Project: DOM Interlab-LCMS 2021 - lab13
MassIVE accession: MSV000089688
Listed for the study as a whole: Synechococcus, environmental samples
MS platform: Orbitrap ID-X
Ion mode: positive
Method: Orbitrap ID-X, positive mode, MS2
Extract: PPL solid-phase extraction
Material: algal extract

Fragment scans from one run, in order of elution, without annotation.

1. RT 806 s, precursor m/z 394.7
195.3(100)
89.1(43)
133.2(27)
196.3(7)
151.2(6)
177.3(5)
377.7(4)
130.2(4)
107.2(3)

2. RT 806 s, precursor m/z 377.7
89.1(100)
195.3(91)
133.2(52)
151.2(12)
177.3(9)
196.3(7)
107.2(7)
130.2(4)
173.5(4)
71.2(4)
134.2(3)
90.2(3)
85.2(2)

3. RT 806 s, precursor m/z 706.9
359.4(100)
355.4(62)
415.4(62)
357.4(46)
223.3(45)
299.4(39)
114.2(37)
285.3(32)
371.5(31)
360.4(29)
416.4(25)
419.4(23)
356.4(20)
345.3(20)
368.4(19)
225.3(18)
173.5(16)
489.5(16)
431.5(16)
358.4(15)
91.1(13)
167.2(12)
429.5(12)
505.6(11)
190.3(10)
654.8(10)
637.7(9)
372.5(9)

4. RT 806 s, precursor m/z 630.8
355.4(100)
356.4(31)
223.3(30)
299.4(27)
285.3(23)
371.5(21)
429.5(18)
225.3(15)
359.4(13)
281.3(9)
91.1(9)
430.5(7)
297.4(7)
300.4(7)
372.5(6)
373.5(6)
173.5(6)
341.4(4)
224.3(3)
114.2(3)
227.2(3)
360.4(3)
286.3(3)
445.6(2)
167.2(2)
149.2(2)

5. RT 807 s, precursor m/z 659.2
659.0(100)
89.1(57)
133.2(53)
459.7(46)
659.2(38)
177.3(20)
498.8(19)
460.7(12)
173.5(8)
499.8(7)
87.1(7)
497.8(6)
642.1(5)
130.2(4)
221.4(3)
283.5(3)
415.7(3)
90.2(3)
402.5(3)
643.1(2)
109.2(2)
134.2(2)
175.3(2)
401.5(2)
313.6(2)
95.2(2)
202.8(1)
275.1(1)

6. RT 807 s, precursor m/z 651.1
313.6(100)
314.6(24)
455.8(23)
217.3(10)
456.8(7)
95.2(5)
455.8(4)
497.8(4)
111.2(4)
143.2(3)
315.6(3)

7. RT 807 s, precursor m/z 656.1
497.8(100)
133.2(56)
89.1(55)
459.7(52)
498.8(26)
401.5(20)
177.3(17)
313.6(13)
173.5(10)
642.1(7)
499.8(6)
87.1(5)
130.2(5)
91.1(5)
183.2(4)
221.4(4)
109.2(4)
81.2(4)
401.6(4)
415.7(4)
497.8(4)
85.1(3)
283.5(3)
402.5(3)
497.8(3)
131.2(3)
127.2(2)
97.1(2)

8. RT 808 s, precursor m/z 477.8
477.8(100)
211.3(83)
225.3(79)
477.8(10)
212.3(8)
226.3(8)
289.5(7)
173.5(7)
151.3(7)
146.8(5)
109.2(4)
146.0(3)
338.0(3)
297.7(3)
83.5(3)
133.5(3)
314.3(3)
146.9(3)
209.3(3)
452.4(3)
99.1(3)
126.1(3)
79.8(3)
78.8(3)
320.3(3)
137.1(3)
314.6(3)
141.9(3)

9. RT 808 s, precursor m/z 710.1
710.1(100)
313.6(15)
314.6(13)
173.5(12)
512.9(9)
512.9(7)
273.4(5)
274.4(4)
273.4(3)
274.4(3)
173.5(3)
513.9(3)
315.6(2)
511.9(2)
511.9(2)
510.9(2)
109.2(2)
189.3(2)
453.6(2)
235.3(2)
545.3(2)
537.8(2)
410.4(2)
586.7(1)
165.9(1)
195.1(1)
91.2(1)
141.5(1)

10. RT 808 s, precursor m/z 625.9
625.9(100)
173.5(36)
538.8(30)
626.0(18)
539.8(17)
566.8(12)
173.5(11)
565.8(11)
494.8(8)
522.8(8)
95.2(7)
282.5(7)
311.6(7)
581.9(7)
537.8(7)
143.0(7)
626.2(6)
547.8(6)
109.2(6)
206.2(6)
148.3(6)
122.1(6)
176.4(5)
107.2(5)
503.7(5)
111.4(5)
607.9(5)
343.2(5)

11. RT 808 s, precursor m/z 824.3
824.3(100)
173.5(11)
313.6(10)
497.8(8)
349.5(7)
628.1(5)
564.0(4)
470.8(4)
567.8(3)
498.8(3)
599.1(3)
389.6(2)
780.3(2)
495.8(2)
781.3(2)
91.6(2)
91.7(2)
91.6(2)
350.5(2)
91.7(2)
568.8(2)
351.6(1)
712.1(1)
713.1(1)
647.1(1)
305.5(1)
569.8(1)
628.0(1)

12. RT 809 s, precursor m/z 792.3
792.3(100)
497.8(18)
173.5(7)
317.5(6)
313.6(6)
535.8(5)
498.8(5)
173.5(2)
536.8(2)
88.0(2)
314.6(2)
88.1(1)
311.6(1)
88.0(1)
88.1(1)
497.8(1)
432.5(1)
494.2(1)
654.3(1)
190.9(1)
170.0(1)

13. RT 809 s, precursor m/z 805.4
133.2(100)
89.1(91)
591.9(86)
805.4(78)
313.6(29)
177.3(29)
593.0(28)
805.3(24)
173.5(14)
311.6(13)
146.8(12)
511.8(12)
146.8(12)
535.8(12)
310.5(12)
317.8(11)
794.9(11)
173.2(11)
417.9(11)
403.0(10)
451.9(10)
281.4(10)
319.1(9)
206.7(9)
222.4(9)
181.0(9)
179.7(9)
176.3(9)

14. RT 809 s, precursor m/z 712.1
497.8(100)
498.8(61)
173.5(45)
457.7(21)
313.6(19)
239.3(19)
456.6(18)
455.6(13)
499.8(10)
238.4(9)
173.6(9)
239.4(8)
351.5(8)
146.8(7)
82.1(7)
173.5(7)
267.0(7)
316.1(6)
310.2(6)
312.8(6)
86.7(6)
314.6(6)
99.9(6)
118.9(6)
346.6(6)
139.6(6)
85.2(6)
89.0(6)

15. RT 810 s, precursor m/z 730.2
730.2(100)
497.8(14)
473.7(6)
498.8(5)
255.4(3)
173.5(2)
313.6(2)
730.1(2)
474.7(1)
730.1(1)
730.0(1)

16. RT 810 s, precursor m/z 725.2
313.6(100)
527.9(84)
289.5(73)
528.9(38)
314.6(25)
155.3(19)
173.3(17)
290.5(13)
109.2(10)
137.2(7)
119.2(7)
183.3(6)
95.2(6)
173.5(5)
215.3(5)
725.2(5)
239.5(4)
165.3(4)
173.5(3)

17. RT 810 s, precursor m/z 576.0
576.0(100)
575.9(15)
209.4(6)
576.1(5)
81.2(5)
146.9(5)
173.5(4)
146.8(4)
146.9(4)
173.5(4)
80.9(3)
109.2(3)
116.9(3)
170.9(3)
149.5(3)

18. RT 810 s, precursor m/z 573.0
537.9(100)
311.6(90)
538.9(56)
301.5(44)
245.4(37)
89.1(35)
133.2(33)
283.4(30)
173.5(29)
227.4(23)
573.0(22)
373.6(18)
121.2(18)
181.3(18)
312.6(17)
371.6(16)
163.3(14)
135.3(12)
177.3(11)
532.0(11)
572.9(10)
519.9(9)
145.8(6)
246.3(5)

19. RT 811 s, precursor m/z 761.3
133.2(100)
547.9(83)
89.1(80)
761.3(66)
173.5(35)
548.9(34)
177.3(28)
87.1(12)
221.4(11)
130.2(10)
134.2(8)
313.6(8)
283.5(6)
503.8(6)
131.2(5)
459.7(5)
175.3(4)
504.8(4)
265.4(4)
178.3(4)
309.5(3)
504.8(3)
670.5(3)
199.1(3)
327.5(3)
141.2(3)
173.0(2)
100.9(2)

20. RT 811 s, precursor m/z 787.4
590.1(100)
591.1(55)
313.6(48)
277.5(41)
351.6(18)
173.5(17)
278.5(8)
314.6(8)
151.3(6)
352.6(5)
161.3(4)
147.3(4)
259.5(3)
107.2(3)
241.4(3)
133.2(3)
608.1(3)
207.3(3)
231.4(2)
590.1(2)

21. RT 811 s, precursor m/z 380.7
195.3(100)
89.1(63)
133.2(35)
380.6(11)
363.7(9)
151.2(8)
177.3(6)
173.5(6)
196.3(5)
116.2(5)
71.2(5)
146.9(4)
207.4(4)
146.8(4)
69.1(3)
147.4(3)
146.9(3)
146.9(3)
100.4(3)
85.2(3)
107.2(3)
83.1(3)
99.1(3)
109.0(3)
262.8(2)

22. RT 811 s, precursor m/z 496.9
283.5(100)
89.1(57)
133.2(47)
177.3(17)
284.5(11)
173.5(9)
479.8(7)
496.9(6)
130.2(6)
311.6(5)
195.3(5)
479.9(5)
243.4(4)
451.8(3)
496.9(3)
239.4(3)
90.2(3)
123.2(3)
73.1(3)
95.2(3)
71.2(3)
134.2(3)

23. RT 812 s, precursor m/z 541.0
327.5(100)
133.2(74)
89.1(72)
262.4(45)
540.9(33)
328.5(21)
177.3(17)
541.0(14)
173.5(11)
541.1(7)
239.4(6)
221.4(6)
134.2(5)
523.9(5)
263.4(5)
283.5(4)
220.3(4)
87.1(4)
90.2(3)
217.3(3)
524.9(3)
505.9(2)

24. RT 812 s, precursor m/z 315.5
315.5(100)
173.5(14)
259.4(4)
173.6(3)
173.5(2)
140.3(2)
242.2(2)
188.9(2)
65.6(1)
67.5(1)

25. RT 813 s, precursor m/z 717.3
89.1(100)
133.2(93)
503.8(84)
717.3(58)
177.3(36)
504.8(25)
173.5(13)
87.1(11)
130.2(9)
134.2(6)
221.4(5)
131.2(4)
90.2(4)
309.5(4)
459.7(4)
178.3(4)
283.5(3)
415.7(3)
175.3(3)
313.6(2)
327.5(2)

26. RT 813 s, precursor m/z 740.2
740.2(100)
543.0(24)
497.8(14)
313.6(9)
173.5(7)
314.6(6)
498.8(5)
483.7(5)
133.2(4)
541.9(4)
304.5(4)
265.4(3)
544.0(3)
303.5(3)
565.0(3)
173.5(3)
179.3(3)
180.3(2)
285.5(2)
109.2(2)
151.3(2)
315.6(1)
95.2(1)
161.3(1)
534.9(1)
226.9(1)
191.9(1)
139.1(1)

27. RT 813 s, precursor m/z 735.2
313.6(100)
505.9(79)
165.3(49)
267.4(38)
506.9(37)
537.9(27)
314.6(24)
509.0(20)
211.3(20)
299.4(19)
527.0(14)
538.9(14)
523.9(13)
510.0(9)
147.2(9)
95.2(9)
528.0(9)
193.3(9)
524.9(8)
268.4(8)
85.2(7)
173.5(7)
146.8(6)
109.2(6)
97.1(6)
83.2(5)
146.9(5)
166.3(5)

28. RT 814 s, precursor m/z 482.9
283.5(100)
89.1(75)
133.2(57)
177.3(20)
465.8(18)
284.5(14)
482.9(9)
130.2(7)
173.5(6)
466.8(6)
239.4(5)
195.3(5)
71.2(4)
134.2(3)
85.2(3)
90.2(3)

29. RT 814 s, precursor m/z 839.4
313.6(100)
339.6(71)
578.1(62)
579.1(48)
314.6(31)
340.6(26)
539.8(16)
839.4(9)
173.5(9)
565.9(8)
265.5(8)
365.6(8)
239.5(7)
95.2(7)
540.8(7)
497.8(7)
566.9(6)
173.5(6)
465.7(5)
191.2(4)
583.8(4)
135.3(4)
109.2(4)
466.7(3)
121.2(3)
266.5(3)
247.5(3)
97.2(3)

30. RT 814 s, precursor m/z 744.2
744.2(100)
497.8(12)
173.5(6)
498.8(4)
487.7(4)
269.4(3)
313.6(2)
551.0(1)
488.7(1)
670.1(1)
582.0(1)
548.6(1)
499.8(1)

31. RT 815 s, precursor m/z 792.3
792.3(100)
497.8(16)
173.5(6)
317.5(6)
535.8(6)
498.8(6)
313.6(5)
596.0(2)
314.6(2)
88.0(2)
88.1(1)
536.8(1)
630.1(1)
88.0(1)
783.1(1)
515.5(1)
472.7(1)

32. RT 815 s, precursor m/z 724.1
724.1(100)
497.8(18)
249.4(7)
313.6(6)
498.8(5)
467.7(5)
680.1(3)
527.9(3)
724.2(3)
656.1(2)
289.5(2)
681.1(2)
497.8(1)
146.9(1)
109.2(1)
146.8(1)
314.6(1)
243.3(1)
95.2(1)
423.6(1)
657.1(1)
173.5(1)
442.3(1)
432.9(1)
542.9(1)
146.9(1)
97.0(1)
299.0(1)

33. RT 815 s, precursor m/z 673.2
133.2(100)
89.1(92)
459.7(84)
673.2(48)
177.3(28)
460.7(20)
87.1(8)
130.2(8)
221.4(6)
134.2(5)
415.7(5)
283.5(5)
173.5(4)
90.2(4)
371.6(3)
131.2(3)
178.3(2)
327.5(2)
175.3(2)
673.1(2)
265.4(2)

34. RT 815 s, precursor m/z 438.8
239.4(100)
89.1(61)
133.2(48)
421.8(19)
177.3(8)
240.4(7)
151.2(6)
195.3(5)
71.2(4)
422.8(4)
85.2(3)
134.2(2)
90.2(2)

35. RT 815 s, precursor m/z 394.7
195.3(100)
89.1(70)
133.2(34)
377.7(29)
71.2(9)
177.3(8)
378.7(7)
196.3(7)
85.2(7)
151.2(6)
107.2(6)
130.2(3)
90.2(2)

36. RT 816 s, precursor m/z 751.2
590.1(100)
313.6(57)
173.5(56)
521.9(36)
535.9(25)
265.4(21)
554.0(20)
497.8(17)
297.5(15)
751.2(15)
522.9(13)
450.7(11)
341.6(9)
646.6(9)
271.5(8)
163.3(8)
163.0(8)
208.6(8)
183.8(7)
136.5(7)
151.1(7)
121.2(6)
128.8(6)
131.5(6)
147.1(6)
123.9(6)
131.5(6)
100.3(5)

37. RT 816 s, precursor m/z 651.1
313.6(100)
453.8(90)
215.3(63)
454.8(29)
95.2(27)
314.6(20)
159.3(7)
216.3(6)
141.2(6)
239.5(2)
81.2(2)
123.2(2)

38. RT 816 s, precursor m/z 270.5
270.5(100)
270.6(41)
158.3(35)
57.1(35)
173.5(26)
230.5(23)
71.2(22)
157.5(6)
89.4(6)
109.2(6)
124.0(6)
189.4(6)
58.3(5)
232.5(5)
72.2(5)
62.3(5)
216.0(5)
95.4(5)
69.1(5)

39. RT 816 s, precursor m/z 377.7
89.1(100)
195.3(64)
133.2(40)
139.2(28)
151.2(27)
71.2(21)
85.2(10)
173.5(9)
377.7(8)
73.1(8)
177.3(7)
146.8(6)
333.6(6)
318.6(5)
245.8(4)
96.8(4)
155.0(4)
146.9(4)
146.5(4)
146.8(4)
107.2(4)
99.0(4)
80.3(4)
105.9(4)
236.3(4)
119.7(4)
73.7(4)

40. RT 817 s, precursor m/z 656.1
656.1(100)
497.8(15)
399.6(5)
498.8(4)
313.6(2)
173.5(1)
95.2(1)
656.2(1)
97.1(1)
91.1(1)

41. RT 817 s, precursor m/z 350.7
89.1(100)
151.2(100)
333.6(36)
133.2(28)
71.2(24)
85.2(14)
152.3(6)
334.6(5)
107.2(4)
130.2(4)
173.5(3)
271.5(3)
90.2(2)

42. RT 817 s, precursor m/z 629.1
415.7(100)
133.2(86)
89.1(80)
629.1(46)
177.3(27)
416.7(21)
130.2(8)
221.4(6)
87.1(5)
327.5(5)
134.2(5)
371.6(5)
283.5(4)
173.5(4)
90.2(3)
131.2(3)
178.3(3)
612.1(2)
239.4(2)

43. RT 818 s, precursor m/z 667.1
313.6(100)
469.8(44)
667.1(30)
231.4(29)
314.6(18)
470.8(14)
143.2(8)
497.8(5)
111.2(5)
125.2(3)
232.4(3)
199.3(3)
157.2(3)
175.3(3)
95.2(2)

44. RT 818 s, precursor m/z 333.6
89.1(100)
151.2(52)
71.2(29)
133.2(22)
85.2(20)
107.2(6)
130.2(5)
173.5(3)
134.2(2)
146.9(2)
293.3(2)
146.8(2)
333.6(2)

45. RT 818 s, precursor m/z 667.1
314.6(100)
313.6(78)
470.8(59)
231.4(31)
469.8(18)
232.4(18)
143.2(12)
471.8(12)
315.6(10)
173.5(8)
111.2(7)
498.8(6)
175.3(5)
497.8(4)
199.3(3)
125.2(3)
81.2(3)
314.6(3)
95.2(3)
313.6(3)
233.4(3)
456.8(2)

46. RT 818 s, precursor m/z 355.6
355.6(100)
173.5(17)
173.5(3)
355.6(3)
66.2(2)
80.8(2)
66.3(2)
169.0(2)
63.9(2)
350.4(2)
166.8(2)
71.9(2)
336.2(2)
135.1(2)
70.9(2)
72.6(2)
227.6(2)
181.9(2)
106.0(2)

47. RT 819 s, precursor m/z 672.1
672.1(100)
459.7(20)
497.8(17)
89.1(17)
133.2(16)
177.3(5)
498.8(5)
415.6(5)
173.5(4)
313.6(2)
87.1(1)
130.2(1)
197.3(1)
415.7(1)
656.2(1)
85.1(1)
97.1(1)

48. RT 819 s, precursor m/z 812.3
812.3(100)
313.6(75)
173.5(33)
173.5(27)
337.5(25)
812.4(22)
552.1(17)
497.8(15)
616.5(10)
155.7(8)
409.5(8)
245.6(8)
386.0(8)
134.0(7)
135.7(7)
117.2(7)
111.0(7)
118.1(6)
107.7(6)
97.3(5)
98.5(5)

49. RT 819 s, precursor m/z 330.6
330.6(100)
173.5(16)
101.4(2)
178.3(2)
65.5(1)
313.7(1)
159.4(1)
69.2(1)
126.7(1)
70.0(1)
152.3(1)
216.6(1)
151.7(1)

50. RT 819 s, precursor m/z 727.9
728.2(100)
173.5(31)
419.4(12)
299.4(10)
497.8(10)
489.5(8)
535.5(8)
173.5(7)
536.5(7)
149.2(6)
253.4(6)
355.4(6)
221.3(6)
239.3(5)
167.2(5)
539.9(4)
490.5(4)
150.6(3)
172.5(3)
101.2(3)
225.3(3)
237.6(3)
143.5(3)
91.3(3)
176.8(3)
85.2(3)
213.7(3)
340.4(3)

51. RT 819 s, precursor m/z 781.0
313.6(100)
227.4(32)
283.4(32)
146.9(32)
491.5(29)
314.6(29)
421.4(28)
146.8(28)
489.5(26)
503.0(24)
375.0(22)
208.9(22)
173.5(22)
146.9(22)
192.6(21)
241.6(19)
121.2(17)
130.8(16)
135.3(16)
109.1(14)
91.1(13)
105.7(12)
96.3(11)
